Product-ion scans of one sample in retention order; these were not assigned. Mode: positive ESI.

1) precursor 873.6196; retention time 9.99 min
[455.313, 100]
[441.298, 99]
[442.300, 42]
[456.316, 36]
[871.574, 25]
[594.278, 19]
[593.277, 18]
[457.321, 15]
[592.274, 12]
[595.276, 11]
[454.306, 9]
[533.246, 9]
[458.363, 9]
[443.300, 8]
[453.298, 8]
[315.154, 7]
[459.366, 6]
[419.285, 6]

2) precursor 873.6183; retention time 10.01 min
[455.313, 100]
[441.296, 83]
[456.316, 35]
[533.256, 21]
[593.277, 19]
[442.299, 18]
[594.273, 15]
[871.578, 13]
[592.264, 9]
[457.321, 8]
[439.240, 8]
[534.259, 7]
[457.274, 7]
[453.295, 6]
[595.284, 6]
[871.504, 5]
[419.320, 5]
[165.143, 5]

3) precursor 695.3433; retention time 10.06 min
[593.276, 100]
[695.343, 71]
[594.276, 54]
[503.238, 52]
[549.289, 34]
[595.275, 12]
[575.262, 10]
[593.176, 10]
[649.299, 9]
[504.246, 9]
[479.240, 8]
[494.264, 8]
[550.289, 8]
[270.109, 7]
[421.247, 7]
[577.271, 7]
[692.432, 7]
[501.224, 6]

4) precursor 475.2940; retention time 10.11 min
[279.192, 100]
[280.195, 26]
[199.106, 12]
[280.151, 12]
[475.290, 12]
[225.183, 10]
[127.145, 8]
[392.301, 8]
[455.358, 8]
[209.173, 5]
[455.321, 5]

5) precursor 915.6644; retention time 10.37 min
[469.328, 100]
[913.585, 40]
[470.329, 25]
[747.496, 10]
[748.495, 7]
[470.409, 7]
[912.511, 7]
[422.315, 7]
[631.331, 7]
[913.483, 7]
[622.272, 7]
[470.255, 6]
[685.369, 5]
[661.365, 5]
[487.341, 5]
[548.271, 5]
[751.541, 5]

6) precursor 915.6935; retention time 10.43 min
[469.328, 100]
[470.329, 42]
[471.337, 15]
[913.582, 4]
[315.136, 4]
[469.499, 4]
[631.326, 3]
[659.363, 3]
[747.515, 3]
[329.174, 3]
[149.022, 2]
[447.340, 2]
[913.407, 2]
[472.335, 2]

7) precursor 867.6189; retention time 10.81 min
[593.276, 100]
[592.266, 33]
[533.253, 15]
[594.276, 15]
[203.128, 5]
[533.332, 4]
[233.173, 3]
[867.620, 3]
[117.088, 2]
[261.169, 2]
[135.108, 2]
[534.255, 2]
[743.513, 2]
[865.695, 2]
[708.456, 2]
[201.162, 2]

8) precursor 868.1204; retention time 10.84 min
[593.273, 100]
[592.267, 27]
[594.279, 26]
[533.256, 13]
[593.131, 4]
[203.125, 3]
[866.571, 3]
[261.173, 3]
[865.576, 3]
[594.213, 3]
[534.250, 2]
[593.036, 2]
[175.131, 2]
[548.276, 2]
[279.233, 2]
[429.808, 2]
[842.519, 2]
[868.119, 2]

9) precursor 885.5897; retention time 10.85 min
[607.289, 100]
[885.591, 73]
[606.282, 61]
[533.254, 50]
[608.292, 39]
[609.273, 31]
[534.262, 21]
[610.269, 21]
[549.253, 16]
[591.255, 16]
[560.240, 15]
[550.242, 13]
[607.228, 12]
[592.259, 10]
[479.235, 9]
[883.600, 8]
[533.378, 8]
[531.243, 8]

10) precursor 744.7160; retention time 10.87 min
[269.166, 100]
[251.149, 46]
[744.713, 24]
[270.168, 21]
[233.136, 20]
[381.317, 18]
[305.239, 14]
[177.133, 14]
[380.403, 12]
[687.660, 12]
[308.221, 12]
[206.145, 11]
[684.684, 11]
[223.148, 10]
[635.530, 10]
[205.134, 10]
[161.136, 10]
[572.526, 10]

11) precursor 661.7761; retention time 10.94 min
[661.776, 100]
[225.179, 75]
[549.601, 28]
[489.550, 27]
[207.160, 21]
[179.155, 21]
[490.548, 20]
[197.171, 17]
[658.803, 16]
[434.453, 16]
[602.730, 16]
[659.815, 15]
[180.151, 15]
[227.192, 15]
[601.724, 14]
[550.602, 14]
[377.371, 13]
[161.136, 11]

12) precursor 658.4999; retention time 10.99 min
[225.075, 100]
[658.500, 55]
[207.064, 36]
[467.336, 26]
[179.070, 25]
[546.370, 19]
[601.443, 15]
[243.086, 15]
[489.318, 14]
[377.191, 13]
[355.209, 13]
[434.246, 11]
[656.479, 10]
[197.079, 10]
[189.052, 10]
[161.058, 10]
[208.064, 10]
[337.197, 9]

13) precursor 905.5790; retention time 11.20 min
[627.279, 100]
[905.576, 93]
[567.259, 61]
[628.283, 55]
[626.272, 48]
[568.261, 17]
[595.257, 12]
[629.294, 11]
[623.288, 7]
[902.581, 6]
[901.581, 5]
[569.268, 5]
[624.286, 5]
[628.142, 4]
[901.517, 4]
[429.891, 3]
[549.243, 3]
[599.278, 3]

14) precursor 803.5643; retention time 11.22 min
[803.563, 100]
[497.308, 34]
[547.321, 18]
[548.333, 15]
[498.311, 15]
[363.285, 8]
[313.274, 8]
[132.101, 8]
[800.582, 8]
[315.278, 7]
[801.610, 7]
[314.278, 6]
[423.261, 6]
[476.332, 6]
[257.214, 5]
[499.318, 5]
[315.198, 5]
[104.109, 5]

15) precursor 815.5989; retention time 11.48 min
[815.599, 100]
[559.396, 44]
[282.212, 18]
[488.374, 16]
[533.251, 15]
[574.406, 15]
[573.409, 14]
[537.411, 13]
[560.407, 13]
[539.409, 13]
[561.381, 12]
[281.202, 10]
[296.228, 10]
[534.253, 10]
[667.431, 10]
[531.331, 9]
[121.113, 8]
[813.454, 8]

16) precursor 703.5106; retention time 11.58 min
[703.511, 100]
[591.387, 43]
[592.387, 16]
[593.389, 12]
[181.049, 11]
[207.066, 10]
[367.115, 9]
[479.254, 9]
[701.524, 8]
[119.083, 7]
[254.076, 5]
[480.262, 5]
[518.306, 4]
[648.449, 4]
[262.148, 4]
[655.531, 4]

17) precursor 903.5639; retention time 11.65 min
[903.564, 100]
[625.265, 59]
[538.257, 57]
[565.244, 40]
[537.250, 26]
[626.269, 23]
[503.243, 21]
[566.248, 19]
[607.254, 17]
[539.259, 15]
[521.254, 13]
[581.275, 12]
[504.248, 8]
[608.259, 8]
[606.244, 7]
[522.259, 6]
[886.557, 6]
[885.553, 5]

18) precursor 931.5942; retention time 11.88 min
[931.597, 100]
[565.243, 67]
[593.275, 58]
[607.255, 40]
[653.294, 40]
[566.250, 35]
[594.281, 34]
[503.242, 29]
[521.251, 28]
[608.256, 24]
[606.243, 18]
[654.297, 18]
[885.557, 16]
[547.234, 13]
[567.292, 13]
[800.560, 13]
[504.249, 13]
[522.254, 11]

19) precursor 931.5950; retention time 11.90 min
[931.593, 100]
[565.244, 81]
[593.275, 69]
[607.254, 38]
[653.296, 36]
[503.243, 35]
[566.247, 33]
[521.256, 29]
[654.296, 25]
[594.280, 22]
[606.247, 18]
[595.281, 14]
[885.557, 13]
[579.260, 12]
[504.247, 12]
[608.255, 11]
[567.252, 9]
[800.553, 9]

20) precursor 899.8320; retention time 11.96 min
[625.418, 100]
[626.413, 23]
[538.383, 19]
[885.766, 17]
[565.384, 15]
[607.397, 15]
[581.416, 14]
[117.116, 14]
[606.424, 13]
[886.759, 12]
[593.404, 10]
[895.806, 10]
[624.409, 9]
[115.102, 8]
[532.462, 8]
[878.968, 8]
[520.380, 8]
[537.367, 8]

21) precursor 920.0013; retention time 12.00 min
[920.000, 100]
[591.546, 58]
[917.046, 55]
[916.038, 49]
[592.551, 35]
[518.480, 34]
[637.603, 31]
[559.500, 28]
[577.558, 27]
[918.063, 26]
[563.534, 26]
[578.562, 26]
[532.495, 25]
[531.492, 23]
[622.579, 22]
[652.606, 21]
[536.490, 21]
[535.508, 21]

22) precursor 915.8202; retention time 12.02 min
[591.401, 100]
[915.821, 64]
[592.404, 35]
[637.455, 33]
[559.368, 29]
[531.366, 28]
[577.423, 24]
[578.418, 22]
[549.380, 19]
[551.400, 17]
[638.456, 14]
[560.371, 13]
[563.404, 12]
[622.422, 11]
[535.363, 11]
[557.349, 11]
[516.364, 10]
[636.442, 10]

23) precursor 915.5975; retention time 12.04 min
[591.258, 100]
[915.595, 61]
[592.262, 54]
[577.280, 30]
[559.231, 29]
[531.236, 28]
[578.280, 22]
[638.302, 19]
[637.300, 18]
[590.254, 14]
[593.264, 14]
[560.234, 12]
[532.240, 10]
[869.552, 10]
[309.275, 9]
[607.262, 8]
[870.562, 7]
[310.283, 7]

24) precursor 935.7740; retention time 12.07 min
[503.364, 100]
[935.771, 43]
[504.366, 40]
[607.398, 40]
[931.823, 35]
[932.813, 33]
[565.375, 32]
[693.451, 29]
[694.458, 26]
[593.414, 25]
[520.369, 16]
[653.456, 15]
[521.373, 11]
[594.414, 10]
[654.463, 10]
[844.748, 10]
[541.178, 10]
[613.394, 10]

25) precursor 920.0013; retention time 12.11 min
[920.003, 100]
[918.023, 99]
[591.543, 98]
[538.513, 61]
[592.547, 50]
[565.517, 42]
[503.484, 36]
[677.622, 32]
[639.590, 31]
[531.493, 31]
[916.034, 29]
[917.046, 27]
[537.509, 25]
[595.574, 24]
[521.501, 22]
[532.492, 20]
[566.516, 20]
[637.609, 20]

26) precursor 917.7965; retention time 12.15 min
[917.797, 100]
[565.379, 39]
[639.431, 39]
[538.384, 32]
[591.397, 26]
[503.365, 21]
[537.376, 21]
[915.814, 18]
[539.387, 15]
[640.432, 15]
[566.378, 15]
[595.431, 15]
[592.405, 14]
[621.415, 14]
[521.379, 13]
[504.366, 11]
[620.409, 10]
[899.785, 8]

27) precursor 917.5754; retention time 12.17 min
[917.578, 100]
[565.240, 58]
[538.255, 48]
[537.248, 45]
[639.280, 42]
[640.278, 26]
[566.245, 23]
[915.595, 22]
[621.268, 21]
[539.254, 20]
[591.260, 18]
[503.240, 18]
[592.265, 16]
[521.250, 15]
[551.262, 12]
[531.234, 11]
[622.269, 10]
[641.289, 9]

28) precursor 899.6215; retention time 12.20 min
[625.265, 100]
[575.256, 46]
[520.248, 35]
[624.258, 31]
[538.258, 30]
[537.247, 29]
[565.251, 28]
[593.290, 24]
[626.273, 24]
[175.129, 22]
[885.557, 21]
[576.263, 17]
[606.275, 17]
[607.264, 17]
[566.253, 16]
[608.255, 16]
[661.304, 16]
[549.293, 16]

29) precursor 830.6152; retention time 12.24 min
[830.616, 100]
[573.408, 99]
[574.412, 55]
[279.192, 44]
[487.372, 12]
[280.191, 10]
[295.226, 10]
[552.438, 10]
[367.256, 8]
[827.663, 8]
[573.298, 7]
[575.416, 7]
[521.404, 7]
[551.429, 7]
[137.097, 7]
[826.665, 6]
[285.102, 5]
[520.409, 5]

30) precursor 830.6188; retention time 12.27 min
[830.616, 100]
[573.410, 96]
[574.414, 37]
[279.191, 28]
[552.433, 13]
[553.435, 10]
[575.416, 9]
[280.196, 8]
[551.426, 8]
[295.223, 6]
[826.670, 5]
[207.172, 4]
[189.165, 4]
[111.116, 4]
[520.399, 4]
[149.129, 4]
[489.396, 3]
[330.193, 3]

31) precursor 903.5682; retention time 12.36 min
[903.567, 100]
[901.581, 90]
[605.273, 88]
[606.283, 68]
[531.236, 41]
[520.247, 38]
[623.283, 38]
[591.259, 34]
[625.294, 33]
[549.241, 26]
[559.236, 25]
[533.259, 25]
[560.241, 24]
[521.256, 20]
[492.256, 20]
[626.305, 19]
[883.562, 19]
[515.241, 18]

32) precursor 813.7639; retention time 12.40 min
[535.398, 100]
[813.763, 100]
[536.402, 34]
[534.391, 33]
[537.406, 9]
[461.342, 2]
[462.349, 2]
[507.395, 2]

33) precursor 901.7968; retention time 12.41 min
[901.800, 100]
[605.422, 76]
[606.421, 64]
[531.367, 58]
[623.435, 46]
[549.383, 43]
[624.442, 43]
[576.411, 30]
[661.462, 29]
[515.365, 29]
[575.400, 25]
[625.411, 23]
[884.765, 21]
[607.431, 20]
[560.374, 20]
[885.769, 19]
[521.373, 17]
[591.399, 16]

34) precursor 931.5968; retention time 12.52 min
[565.281, 100]
[566.287, 80]
[931.598, 64]
[653.302, 23]
[607.253, 17]
[567.297, 15]
[608.258, 15]
[593.281, 11]
[606.252, 10]
[503.241, 9]
[493.265, 9]
[494.265, 9]
[844.590, 8]
[654.295, 8]
[594.287, 7]
[502.241, 7]
[650.279, 7]
[568.293, 7]

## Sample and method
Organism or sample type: Alcyonacea (coral)
Acquired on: maXis 4G
Preparation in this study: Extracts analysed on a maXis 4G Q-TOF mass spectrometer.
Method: maXis 4G, LC-MS/MS
Material: coral extract
Title: SIO coral
